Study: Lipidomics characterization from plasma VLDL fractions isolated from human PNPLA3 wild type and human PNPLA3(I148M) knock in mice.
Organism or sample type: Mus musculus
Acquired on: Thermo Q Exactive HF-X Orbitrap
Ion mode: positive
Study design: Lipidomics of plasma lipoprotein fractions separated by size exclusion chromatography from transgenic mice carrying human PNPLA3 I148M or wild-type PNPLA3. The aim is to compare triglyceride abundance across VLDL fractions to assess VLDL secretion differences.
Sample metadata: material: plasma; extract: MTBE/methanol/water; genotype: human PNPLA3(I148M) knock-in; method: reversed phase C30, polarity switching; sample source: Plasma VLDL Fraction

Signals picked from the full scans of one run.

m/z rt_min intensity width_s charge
648.5721 16.63 3.9e5 9 1
866.6639 16.65 1.9e5 11 1
840.6482 16.66 4.9e5 12 1
610.5196 16.66 1.9e5 11 -
826.5736 16.66 1.5e5 5 -
832.6227 16.71 2.8e5 6 1
782.6067 16.72 7.9e5 7 1
360.1804 16.75 2.1e5 278 -
638.5731 16.75 1.7e5 4 -
822.6378 16.80 3.4e5 11 1
730.5755 16.81 2.4e5 6 -
245.1721 16.81 1.5e5 60 -
850.6672 16.83 4.5e5 16 1
748.6222 16.83 4.4e5 14 1
257.1361 16.83 1.8e5 55 -
266.1967 16.83 1.7e5 70 -
244.1406 16.83 1.7e5 58 -
252.1811 16.84 1.8e5 58 -
828.5885 16.87 1.8e5 5 -
307.2490 16.87 1.6e5 100 -
293.1722 16.87 1.6e5 16 -
277.0694 16.89 1.7e5 53 -
452.3583 16.89 1.6e5 48 -
774.6364 16.90 8.3e5 13 1
226.0992 16.90 1.9e5 112 -
287.1467 16.93 1.6e5 43 -
351.3299 16.95 1.8e5 135 -
308.2433 16.96 1.8e5 114 -
744.6744 16.97 2.0e5 100 -
739.7046 16.97 1.5e5 8 -
809.6236 16.99 2.6e5 11 -
751.6327 16.99 2.5e5 29 -
1041.9287 16.99 1.9e5 7 -
338.2175 16.99 1.6e5 104 -
729.6615 17.00 6.6e5 10 -
1008.8668 17.00 2.1e5 12 -
959.2864 17.00 1.8e5 4 -
679.6349 17.00 1.6e5 19 -
739.5719 17.02 4.4e5 29 1
1071.9402 17.02 3.4e5 11 1
725.6871 17.02 3.2e5 10 -
770.6885 17.02 2.9e5 23 -
420.3320 17.02 2.4e5 32 -
766.7180 17.02 2.0e5 34 -
903.6545 17.02 2.0e5 6 -
224.8161 17.02 1.9e5 43 -
761.6764 17.02 1.9e5 17 -
745.6935 17.02 1.9e5 6 -
430.3642 17.02 1.8e5 44 -
409.2549 17.02 1.7e5 42 -
732.5909 17.03 7.8e5 8 1
203.4166 17.03 6.4e5 9 -
203.4228 17.03 5.1e5 10 -
786.6838 17.03 4.5e5 29 -
1027.9133 17.03 4.4e5 8 1
203.6674 17.03 3.5e5 10 -
785.6892 17.03 3.1e5 11 -
203.6735 17.03 2.6e5 9 -
341.1933 17.03 2.5e5 75 -
791.6914 17.03 2.3e5 15 -
255.2179 17.03 2.1e5 361 -
506.5130 17.03 1.7e5 103 -
255.1450 17.03 1.6e5 28 -
773.6884 17.05 1.0e6 11 1
759.6726 17.05 6.0e5 9 -
730.6608 17.05 2.9e5 10 -
288.2532 17.05 2.8e5 246 -
577.5681 17.05 2.6e5 126 -
875.7553 17.05 2.4e5 10 -
765.7196 17.05 2.2e5 17 -
1042.9304 17.05 2.0e5 10 -
223.0700 17.05 1.9e5 30 -
542.4266 17.05 1.8e5 39 -
748.5227 17.05 1.8e5 65 -
256.0869 17.05 1.7e5 14 -
421.3518 17.05 1.7e5 12 -
244.1405 17.05 1.6e5 154 -
226.1299 17.05 1.6e5 64 -
679.5757 17.06 8.4e5 226 -
246.1013 17.06 6.8e5 450 -
760.6677 17.06 5.5e5 25 -
743.6788 17.06 2.8e5 25 -
732.5482 17.06 1.8e5 74 -
267.1569 17.06 1.7e5 75 -
240.1706 17.06 1.7e5 88 -
252.1448 17.06 1.6e5 194 -
637.6250 17.08 1.6e5 45 -
842.6638 17.11 1.9e5 11 -
552.4780 17.14 4.9e5 11 1
671.6420 17.15 8.0e5 8 1
961.8317 17.15 6.3e5 7 1
729.6907 17.15 3.0e5 6 -
727.6827 17.15 2.8e5 7 -
646.6139 17.15 2.4e5 5 -
782.7247 17.15 1.9e5 5 -
242.0347 17.15 1.6e5 5 -
753.6991 17.15 1.6e5 5 -
939.8491 17.17 4.3e5 7 1
713.6650 17.17 4.2e5 10 -
756.5906 17.17 4.1e5 6 1
